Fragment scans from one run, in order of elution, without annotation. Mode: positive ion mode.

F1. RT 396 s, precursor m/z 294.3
[73.6, 183] | [83.0, 69] | [87.4, 59] | [184.1, 37] | [196.6, 119] | [196.7, 299] | [196.8, 85] | [202.1, 552] | [221.7, 1000] | [294.3, 481]

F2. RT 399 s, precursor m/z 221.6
[55.8, 28] | [63.0, 22] | [73.6, 134] | [83.0, 53] | [87.4, 76] | [88.1, 26] | [96.9, 21] | [120.1, 25] | [138.0, 26] | [184.1, 29] | [189.9, 23] | [196.6, 101] | [196.7, 332] | [196.7, 59] | [196.8, 103] | [202.1, 542] | [202.4, 28] | [202.7, 28] | [221.6, 1000]

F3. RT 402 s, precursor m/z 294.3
[73.6, 163] | [83.0, 63] | [87.4, 72] | [184.0, 47] | [196.6, 97] | [196.7, 347] | [196.8, 103] | [202.1, 573] | [202.2, 155] | [221.7, 1000] | [294.3, 470]

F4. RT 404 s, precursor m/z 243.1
[73.6, 140] | [73.6, 65] | [83.0, 64] | [87.4, 36] | [87.4, 70] | [172.1, 44] | [184.1, 37] | [196.6, 113] | [196.6, 94] | [196.7, 38] | [196.7, 328] | [196.7, 64] | [196.8, 120] | [196.8, 38] | [198.1, 36] | [202.0, 163] | [202.1, 558] | [202.2, 158] | [221.6, 36] | [221.7, 1000]

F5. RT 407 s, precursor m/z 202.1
[53.1, 42] | [54.3, 47] | [55.4, 310] | [73.6, 56] | [73.6, 291] | [73.6, 70] | [83.0, 106] | [87.4, 126] | [89.8, 55] | [111.0, 44] | [128.3, 49] | [130.7, 47] | [147.7, 60] | [158.2, 41] | [184.1, 61] | [196.6, 53] | [196.6, 93] | [196.6, 151] | [196.6, 160] | [196.7, 553] | [196.7, 88] | [196.8, 183] | [196.9, 43] | [199.9, 48] | [201.9, 61] | [202.0, 283] | [202.1, 1000] | [202.2, 303]

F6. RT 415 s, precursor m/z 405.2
[144.1, 390] | [186.1, 34] | [196.6, 92] | [196.6, 74] | [196.7, 297] | [196.7, 46] | [196.8, 83] | [202.0, 132] | [202.1, 72] | [202.1, 503] | [202.2, 37] | [202.2, 128] | [203.1, 1000] | [221.5, 34] | [221.7, 887] | [294.4, 430] | [312.1, 31] | [332.0, 171] | [360.6, 33]

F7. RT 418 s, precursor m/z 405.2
[138.0, 30] | [144.1, 225] | [196.6, 97] | [196.6, 86] | [196.7, 329] | [196.7, 37] | [196.7, 60] | [196.8, 96] | [202.0, 146] | [202.1, 567] | [202.2, 153] | [203.1, 593] | [221.7, 1000] | [221.7, 31] | [294.3, 434] | [312.1, 42] | [332.0, 174] | [363.9, 44]

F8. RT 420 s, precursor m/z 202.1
[55.4, 299] | [73.6, 131] | [73.6, 254] | [81.5, 44] | [83.0, 89] | [87.4, 113] | [87.4, 57] | [90.2, 53] | [91.5, 51] | [110.1, 45] | [115.0, 44] | [139.7, 51] | [184.1, 63] | [196.6, 61] | [196.6, 174] | [196.6, 155] | [196.7, 555] | [196.7, 97] | [196.8, 193] | [196.8, 60] | [196.9, 69] | [201.8, 47] | [202.0, 258] | [202.1, 61] | [202.1, 79] | [202.1, 1000] | [202.1, 81] | [202.2, 214]

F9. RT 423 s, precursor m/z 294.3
[73.6, 87] | [83.0, 54] | [87.4, 65] | [87.4, 33] | [183.3, 31] | [184.0, 44] | [196.6, 106] | [196.7, 335] | [196.8, 109] | [202.0, 186] | [202.1, 557] | [202.2, 166] | [221.7, 1000] | [294.3, 313]

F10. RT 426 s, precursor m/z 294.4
[73.6, 36] | [73.6, 133] | [83.0, 58] | [87.4, 41] | [87.4, 50] | [87.4, 39] | [183.8, 42] | [196.6, 105] | [196.6, 73] | [196.7, 38] | [196.7, 335] | [196.7, 49] | [196.8, 113] | [202.0, 159] | [202.1, 561] | [202.2, 34] | [202.2, 161] | [221.7, 1000] | [294.3, 32] | [294.4, 455]

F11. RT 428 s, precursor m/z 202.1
[55.4, 304] | [60.2, 51] | [69.0, 45] | [70.3, 49] | [73.6, 318] | [80.9, 54] | [83.0, 103] | [87.4, 70] | [87.4, 131] | [87.4, 66] | [89.9, 44] | [90.2, 53] | [137.0, 44] | [158.5, 51] | [164.0, 44] | [184.0, 59] | [184.0, 53] | [196.6, 187] | [196.6, 172] | [196.7, 64] | [196.7, 585] | [196.7, 70] | [196.8, 185] | [196.9, 47] | [197.3, 50] | [202.0, 265] | [202.1, 1000] | [202.2, 295]

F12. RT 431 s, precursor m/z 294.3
[73.6, 107] | [73.6, 134] | [83.0, 73] | [87.4, 63] | [87.4, 37] | [184.0, 30] | [196.6, 34] | [196.6, 116] | [196.6, 87] | [196.7, 42] | [196.7, 312] | [196.7, 49] | [196.7, 69] | [196.8, 103] | [202.0, 168] | [202.1, 576] | [202.2, 173] | [221.7, 1000] | [221.7, 46] | [294.3, 143] | [294.4, 451]

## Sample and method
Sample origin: Actinomycetes
Title: T ISH SEVEN STRAIN MODELLING
MassIVE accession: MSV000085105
